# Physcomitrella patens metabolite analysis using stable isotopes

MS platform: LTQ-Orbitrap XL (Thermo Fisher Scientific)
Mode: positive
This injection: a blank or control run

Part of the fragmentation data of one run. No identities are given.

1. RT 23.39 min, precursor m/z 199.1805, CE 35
strong (>30%): 158.0488 74.0302
medium (5-30%): 100.0899 181.0984
weak (<5%): 117.1382 190.0560 184.0601 153.1068 162.9596 121.1259 171.0777 127.0078 139.1130 141.0343

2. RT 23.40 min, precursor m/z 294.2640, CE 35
strong (>30%): 249.2059
medium (5-30%): 230.9711 252.9953 251.0945
weak (<5%): 276.0941 101.0851 277.2170 121.0447 173.2069 270.2943 271.0199 220.1170 180.8459 258.0724

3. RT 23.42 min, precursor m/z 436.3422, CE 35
strong (>30%): 390.9941
weak (<5%): 373.0302 394.7579 424.9483 355.2362 149.1383 279.2211 401.3451 417.4261 428.4814 260.8001 372.2405

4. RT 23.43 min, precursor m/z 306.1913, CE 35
strong (>30%): 288.0336 186.8003 265.0319 288.9199 261.1063 260.0925 242.9979
medium (5-30%): 265.9053 283.0818 232.1999 225.2335 184.8380 241.9785 115.1055

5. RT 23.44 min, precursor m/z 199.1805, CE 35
strong (>30%): 158.0098 74.0258
medium (5-30%): 181.0829
weak (<5%): 163.1072 141.1122 127.1399 153.1549 184.0479 190.0428 121.0794 154.9846 182.1942 72.0875 139.0802

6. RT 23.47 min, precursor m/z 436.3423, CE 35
strong (>30%): 391.1556
weak (<5%): 355.0864 279.0259 373.1326 419.1790 149.1347 297.3678 395.9289 395.1125 337.1095 317.0823 392.0052

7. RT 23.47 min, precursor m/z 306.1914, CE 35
strong (>30%): 265.1293 260.7485 288.1044 187.0073 289.2581
medium (5-30%): 242.8371 283.1275 225.1097 264.2436 169.0870 171.9413 282.2595 185.0842 278.3366

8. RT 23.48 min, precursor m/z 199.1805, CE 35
strong (>30%): 158.0088
medium (5-30%): 100.0453 181.1273
weak (<5%): 163.1627 178.1787 153.1854 157.1039 139.0210 127.0480 184.0768 135.1210 83.0403 141.1469 124.9115

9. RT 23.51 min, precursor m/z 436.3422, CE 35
strong (>30%): 390.9872
weak (<5%): 372.9440 355.2222 418.2507 389.8368 395.0501 149.1319 420.8385

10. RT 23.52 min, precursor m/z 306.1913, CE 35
strong (>30%): 265.1319 288.0903 242.9215 259.9568 187.0259 260.9603 289.0062
medium (5-30%): 169.1204 225.1442 283.1591 277.8951 125.0115 248.1796 214.9414

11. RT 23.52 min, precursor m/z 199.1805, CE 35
strong (>30%): 158.0978 99.9743
medium (5-30%): 181.0460 117.1581
weak (<5%): 163.0177 139.1472 121.1329 190.0381 126.9660 184.1615 153.1588 101.1305 182.1329 155.1247

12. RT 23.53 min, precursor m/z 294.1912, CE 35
strong (>30%): 249.2205
medium (5-30%): 231.0996 252.9630 276.1302 253.9706
weak (<5%): 101.1171 251.1519 276.9437 181.1094 141.0452 220.1248 285.8943 173.1791 95.9298

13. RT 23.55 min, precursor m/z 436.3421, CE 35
strong (>30%): 391.2252
weak (<5%): 418.1387 355.1677 278.7310 376.2045 406.0420 373.3787 394.9773 372.6513 404.0293 149.0837 399.6710

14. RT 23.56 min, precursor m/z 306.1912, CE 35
strong (>30%): 265.2146 186.8449 288.0055 260.0627 243.1091 169.0085 282.8255 289.0545
medium (5-30%): 232.0489 271.0784 260.9672 185.0188 259.1328 215.1583

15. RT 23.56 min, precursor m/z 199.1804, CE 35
strong (>30%): 158.0126 74.0247
medium (5-30%): 100.0433 181.1454
weak (<5%): 153.0194 127.0803 162.9777 156.9898 139.0011 185.9636 184.0932 111.1073 169.0465 154.8764

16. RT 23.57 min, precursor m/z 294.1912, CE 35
strong (>30%): 249.0496
medium (5-30%): 230.7737 276.0890
weak (<5%): 277.0590 253.0854 101.0442 123.0768 257.0253 181.0822 220.1762 270.9667

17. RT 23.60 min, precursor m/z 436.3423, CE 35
strong (>30%): 391.0050
medium (5-30%): 390.2732
weak (<5%): 354.7986 373.0196 149.0862 417.6776 418.4872 421.1534 391.8688

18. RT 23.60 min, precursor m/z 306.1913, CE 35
strong (>30%): 265.1695 186.8094
medium (5-30%): 259.8249 261.0710 243.2646 289.1917 282.8665 232.1680 169.1215 184.9861 246.0872 214.9463 135.9860 151.0460

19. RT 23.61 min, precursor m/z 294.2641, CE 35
strong (>30%): 249.1640
medium (5-30%): 230.8981 276.2081
weak (<5%): 180.9964 253.9793 123.0619 101.0603 252.8643 173.0049 277.2212 220.2435 285.3286 117.0862

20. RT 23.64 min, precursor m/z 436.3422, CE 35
strong (>30%): 390.9942
medium (5-30%): 390.3237
weak (<5%): 149.1619 376.0673 373.0018 394.9603 401.0555 418.0373 279.0161 391.6624 355.1006 169.0816 419.1584 399.1445

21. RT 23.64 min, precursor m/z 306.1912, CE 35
strong (>30%): 265.0353 186.9983 242.9580 288.0297 288.9257 283.0090 260.9421
medium (5-30%): 259.9239 225.0536 143.1568 169.1987 232.0003 125.1459 215.1471

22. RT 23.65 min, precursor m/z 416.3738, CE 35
strong (>30%): 371.0882
medium (5-30%): 353.1096 397.9463 370.3394 398.7394 374.7531 380.1340 399.3454
weak (<5%): 400.4494 350.2436 392.7672 338.8250 382.8692 387.9276

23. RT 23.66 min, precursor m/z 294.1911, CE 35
strong (>30%): 249.0528
medium (5-30%): 231.0322 277.0587 276.1205 253.0556
weak (<5%): 101.0661 123.0309 121.1366 220.1525 230.2232 285.0822 180.9804 278.9915 221.2182

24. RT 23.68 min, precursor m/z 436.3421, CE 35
strong (>30%): 391.1502
weak (<5%): 355.1367 149.1406 372.7538 260.9194 301.2668

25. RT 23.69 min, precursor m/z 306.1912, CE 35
strong (>30%): 265.0050 187.0769 261.0041 288.8571
medium (5-30%): 283.2964 287.8163 260.1870 231.7891 243.2678 169.1370 286.0607 115.1201 219.1525 225.2859

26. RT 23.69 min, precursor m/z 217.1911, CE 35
strong (>30%): 172.0962
weak (<5%): 105.0889 89.0741 176.9812 199.1740 189.1833 173.0688 176.1430 147.1387

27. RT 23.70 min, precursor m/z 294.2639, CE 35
strong (>30%): 249.1447
medium (5-30%): 231.0379 276.1374 277.0566
weak (<5%): 101.0882 181.0978 253.9709 251.1077 123.1668 121.1142 173.1200 252.8279 98.9699 174.8506

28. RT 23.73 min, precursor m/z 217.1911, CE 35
strong (>30%): 172.1221
weak (<5%): 173.1445 208.1961 209.0368 176.1132

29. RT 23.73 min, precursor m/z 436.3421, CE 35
strong (>30%): 390.9839
weak (<5%): 373.1574 260.7734 418.0399 149.0505 355.1502 406.1860 278.7740

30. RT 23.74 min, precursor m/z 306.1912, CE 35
strong (>30%): 265.1009 288.1763 242.8312 260.9560
medium (5-30%): 259.9759 186.9857 289.0930 262.8866 215.1510 276.1028 232.2184 125.1550 274.1825 256.1338

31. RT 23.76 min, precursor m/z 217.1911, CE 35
strong (>30%): 172.1089
weak (<5%): 173.1588 177.0262 175.0257 199.1528 176.1629

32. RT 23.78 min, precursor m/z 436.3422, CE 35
strong (>30%): 391.1524
medium (5-30%): 390.4070 418.2729
weak (<5%): 372.8522 417.4362 354.7658 355.3791 260.7484 148.8711 279.1989

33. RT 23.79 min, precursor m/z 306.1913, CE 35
strong (>30%): 265.0433 288.1100 288.9064 260.7191 186.9557
medium (5-30%): 242.7886 125.1354 215.0147 262.1545 283.2857 184.8393 224.8271 251.9742
weak (<5%): 263.7447

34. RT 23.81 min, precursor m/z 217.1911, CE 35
strong (>30%): 172.1369
weak (<5%): 173.1818 176.9591 199.0766 174.9469 176.0486

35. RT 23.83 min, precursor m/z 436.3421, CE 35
strong (>30%): 390.9828
medium (5-30%): 390.3398
weak (<5%): 373.1535 426.7926 214.8635 418.3502 354.8634 377.0570 260.7610 415.8197 334.9909

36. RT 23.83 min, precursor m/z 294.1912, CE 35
strong (>30%): 248.9846 230.8929
medium (5-30%): 276.1517 123.0891 101.0947 252.9753 181.1093
weak (<5%): 99.1346 253.7990 277.0147 220.0180 196.0244 157.0958

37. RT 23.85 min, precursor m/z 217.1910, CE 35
strong (>30%): 172.1374
weak (<5%): 173.1380 177.0495 199.1753 175.9725 175.0953 200.1295 195.0256

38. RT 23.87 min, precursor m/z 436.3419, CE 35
strong (>30%): 390.9572
weak (<5%): 394.9286 418.1070 373.1377 355.0129 279.1418 427.1076 391.7158

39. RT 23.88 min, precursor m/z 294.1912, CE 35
strong (>30%): 248.9851
medium (5-30%): 230.9870 276.1257 252.9196 101.0771 230.2631
weak (<5%): 180.8726 220.0611 270.1415 173.0370 138.0466 121.0825 194.1011 277.0090

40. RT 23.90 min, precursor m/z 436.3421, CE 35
strong (>30%): 390.9402
weak (<5%): 372.9996 395.0146 417.9353 149.1294 279.0902 355.2147 155.0217 391.6715

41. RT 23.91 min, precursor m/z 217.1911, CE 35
strong (>30%): 172.1793
weak (<5%): 176.0039 199.1174 105.0876 89.0975 175.1326 196.9971 177.0413 173.0483

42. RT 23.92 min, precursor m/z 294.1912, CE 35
strong (>30%): 249.0918
medium (5-30%): 230.8587 276.1953 230.2120
weak (<5%): 181.0856 253.0609 121.0743 253.8526 220.2655 269.1007 173.2002 277.2028 252.2806 257.9259

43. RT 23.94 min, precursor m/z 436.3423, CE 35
strong (>30%): 390.9907
medium (5-30%): 390.2966
weak (<5%): 418.0011 355.1281 427.4272 304.0995 373.4046 376.2166 418.8134 404.8723

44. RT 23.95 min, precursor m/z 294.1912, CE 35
strong (>30%): 249.0956
medium (5-30%): 276.0802 252.9678
weak (<5%): 101.0228 123.1668 173.0861 180.9979 220.2794 251.1552 254.0182 276.9736 250.2607 186.9999

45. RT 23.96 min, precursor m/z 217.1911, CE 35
strong (>30%): 172.0792
medium (5-30%): 199.1671 176.0591
weak (<5%): 176.9921 105.0525 89.0848 175.2020 208.0848 161.0802 133.1700 172.9600 196.1638

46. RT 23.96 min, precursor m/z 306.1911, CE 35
strong (>30%): 265.0555 288.2668 289.2149
medium (5-30%): 186.8279 242.8419 261.2289 271.1319 278.0237 229.0611 292.1095 150.8470 247.2390
weak (<5%): 290.0053 178.1008

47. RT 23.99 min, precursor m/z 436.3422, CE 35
strong (>30%): 390.9850
weak (<5%): 372.9269 355.1201 392.0916 417.9351 279.2975 149.0481

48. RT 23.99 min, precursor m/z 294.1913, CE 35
strong (>30%): 249.2023
medium (5-30%): 230.9102 276.0276 181.0170 121.1189 172.9815
weak (<5%): 253.0618 101.0374 277.1758 123.1280 258.0574 253.9528 203.0763 230.0335

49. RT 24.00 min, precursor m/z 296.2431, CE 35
strong (>30%): 251.0799
medium (5-30%): 254.8734
weak (<5%): 278.3030 240.2069 272.9338 280.0558 237.1119 279.1290

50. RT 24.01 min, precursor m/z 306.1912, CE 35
strong (>30%): 264.9742 288.1112 187.0442 288.9793 260.7288
medium (5-30%): 246.3033 243.2375 169.1035 232.2693 185.1957 271.1963 241.7758 283.0766 115.1435

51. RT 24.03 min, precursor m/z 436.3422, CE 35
strong (>30%): 391.1402
medium (5-30%): 390.3912
weak (<5%): 418.1066 372.6693 355.4286 279.1788 314.9368 408.1566

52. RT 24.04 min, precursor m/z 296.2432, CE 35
strong (>30%): 251.2206
medium (5-30%): 255.0197 278.1100
weak (<5%): 279.0959 260.2202 233.2560

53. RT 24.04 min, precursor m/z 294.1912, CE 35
strong (>30%): 249.1305
medium (5-30%): 231.0038 276.0190 253.0068 277.0616 123.0711 101.0536
weak (<5%): 180.9539 121.1276 173.1160 230.1838 253.7977 115.0019 266.3073

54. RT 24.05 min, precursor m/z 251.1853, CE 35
strong (>30%): 117.0842 174.9807 235.0652 233.0950
medium (5-30%): 193.0860 134.9825 115.1271 205.1258 210.0381 209.2602
weak (<5%): 235.8978 101.0845 133.1103 194.8958

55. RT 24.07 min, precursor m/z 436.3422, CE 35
strong (>30%): 391.0498
medium (5-30%): 390.2370
weak (<5%): 395.0138 418.1962 372.9482 260.7058 149.1900 355.3811

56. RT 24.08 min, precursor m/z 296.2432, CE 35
strong (>30%): 251.1590
medium (5-30%): 254.8975 278.2986
weak (<5%): 240.1233 237.0588

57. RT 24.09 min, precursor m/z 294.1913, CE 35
strong (>30%): 249.1450
medium (5-30%): 231.0171 276.1151 123.1410 253.0180 101.0649
weak (<5%): 181.0748 253.8726 279.2100 277.1177 173.1913 251.0910 258.1348

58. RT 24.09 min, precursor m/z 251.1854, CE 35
strong (>30%): 234.9851 117.0577 175.0476 233.2114
medium (5-30%): 135.0304 193.1407 205.1119 209.0861 223.0953 100.9918 236.0720 210.0334 215.2726
weak (<5%): 230.7851

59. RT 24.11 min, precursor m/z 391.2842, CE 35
strong (>30%): 149.0494 278.9794
medium (5-30%): 166.9352 326.9588 347.0366
weak (<5%): 328.2895 373.1905 345.0922 349.8918 150.0787 350.8361 348.7392 329.0581 372.3508

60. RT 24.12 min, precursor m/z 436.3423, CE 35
strong (>30%): 390.9807
weak (<5%): 373.1846 149.1363 394.7550 355.1515 417.7481 298.8117 278.7604
